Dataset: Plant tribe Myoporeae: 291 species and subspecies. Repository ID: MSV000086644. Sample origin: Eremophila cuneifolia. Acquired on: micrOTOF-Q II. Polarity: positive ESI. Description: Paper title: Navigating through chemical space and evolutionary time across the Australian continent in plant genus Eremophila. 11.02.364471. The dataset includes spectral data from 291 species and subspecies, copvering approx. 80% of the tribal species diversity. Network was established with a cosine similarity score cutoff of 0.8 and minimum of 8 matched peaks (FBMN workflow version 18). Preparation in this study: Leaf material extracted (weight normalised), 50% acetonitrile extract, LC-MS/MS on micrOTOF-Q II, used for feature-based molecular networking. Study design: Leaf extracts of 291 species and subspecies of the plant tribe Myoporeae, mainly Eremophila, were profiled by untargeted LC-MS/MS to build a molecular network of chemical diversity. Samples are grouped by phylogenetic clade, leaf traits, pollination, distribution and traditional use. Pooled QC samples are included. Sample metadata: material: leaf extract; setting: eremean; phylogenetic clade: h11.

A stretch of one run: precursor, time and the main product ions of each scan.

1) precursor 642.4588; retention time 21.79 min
strong (>30%): 255.210 273.220 301.216
medium (5-30%): 113.098 113.129 131.086 143.083 145.103 159.116 171.120 185.129 187.151 199.147 256.215 274.227 289.211 302.221
weak (<5%): 105.071 127.109 157.100 173.132 188.151 273.343 275.221 319.233 607.453 608.450

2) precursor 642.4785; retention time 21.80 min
strong (>30%): 255.209 273.221 301.215
medium (5-30%): 131.086 145.103 171.114 185.125 187.149 199.148 256.214 271.208 274.223 302.229 319.243 607.438
weak (<5%): 71.045 105.070 113.099 113.129 143.089 157.100 159.114 289.214 607.526 608.447 609.486

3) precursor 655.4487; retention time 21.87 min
strong (>30%): 245.154 255.207 273.222 301.214 319.226
medium (5-30%): 123.127 131.085 133.101 143.087 145.099 256.215 274.226 275.234 283.203 285.223 302.218 303.254 320.233 619.440
weak (<5%): 199.149 231.165 246.156 271.169 622.458

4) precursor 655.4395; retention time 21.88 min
strong (>30%): 245.151 255.211 273.221 301.213 319.224
medium (5-30%): 131.083 133.103 145.100 147.138 151.142 159.118 171.104 192.104 199.152 246.160 256.211 274.221 283.207 302.222 303.228 320.233 559.673 619.434 620.391 621.474
weak (<5%): 143.080 201.175 275.228

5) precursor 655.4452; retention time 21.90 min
strong (>30%): 245.155 255.207 273.224 301.214 319.226
medium (5-30%): 131.082 145.102 246.154 274.230 283.211 302.218 303.236 320.235
weak (<5%): 71.087 110.115 159.127 171.119 255.285 256.212 317.093 317.193 401.110 516.077 619.414 637.437 655.454

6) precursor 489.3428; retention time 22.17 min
strong (>30%): 133.101 151.110
medium (5-30%): 81.073 93.071 95.050 95.083 105.069 107.086 109.101 123.121 124.117 131.086 133.149 134.106 145.107 147.111 149.056 149.082 151.165 153.024 187.146 219.141 255.209 257.229 258.232 273.219 275.251

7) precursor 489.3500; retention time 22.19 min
strong (>30%): 133.099 151.111
medium (5-30%): 69.071 91.053 105.068 107.083 109.098 123.117 134.107 137.127 145.099 152.133 177.110 177.162 187.144 201.158 229.155 233.155 247.161 257.223 273.218 285.208 303.225

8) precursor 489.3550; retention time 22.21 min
strong (>30%): 133.100 151.111
medium (5-30%): 95.048 105.069 107.083 109.100 119.084 123.117 124.125 137.059 145.098 149.052 163.071 186.140 233.171 255.204 257.222 273.208 285.208 303.254
weak (<5%): 69.072 81.072 127.109 134.107 152.118 161.128 286.245

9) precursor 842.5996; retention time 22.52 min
strong (>30%): 319.228 487.344 489.358
medium (5-30%): 133.104 151.110 255.222 256.205 273.223 274.221 301.212 302.223 303.233 320.222 320.280 321.240 451.392 453.337 469.330 470.325 471.345 488.341 490.363 619.425
weak (<5%): 109.097 451.319 489.492

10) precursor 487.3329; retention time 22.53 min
strong (>30%): 133.101 151.113
medium (5-30%): 69.070 105.068 107.084 109.096 123.115 127.109 131.085 134.102 145.102 152.116 157.098 171.117 177.095 185.137 188.154 199.147 201.157 255.207 257.225 273.220
weak (<5%): 83.085 143.082 159.116 187.142

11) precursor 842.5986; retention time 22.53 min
strong (>30%): 301.216 487.342 488.341 489.357 490.360
medium (5-30%): 123.120 133.103 151.114 255.204 273.220 274.221 303.235 319.226 320.229 321.241 451.330 469.339 470.329 471.344 472.345
weak (<5%): 145.102 273.303 302.215 317.213 452.320 489.559 797.825 809.039

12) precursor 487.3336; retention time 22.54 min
strong (>30%): 133.101 151.112
medium (5-30%): 105.070 109.101 123.118 131.086 134.103 143.082 145.100 171.115 187.148 255.226 273.221 285.210
weak (<5%): 85.064 117.069 135.116 152.116 159.112 185.139 199.150 233.154 255.099 257.223 274.226
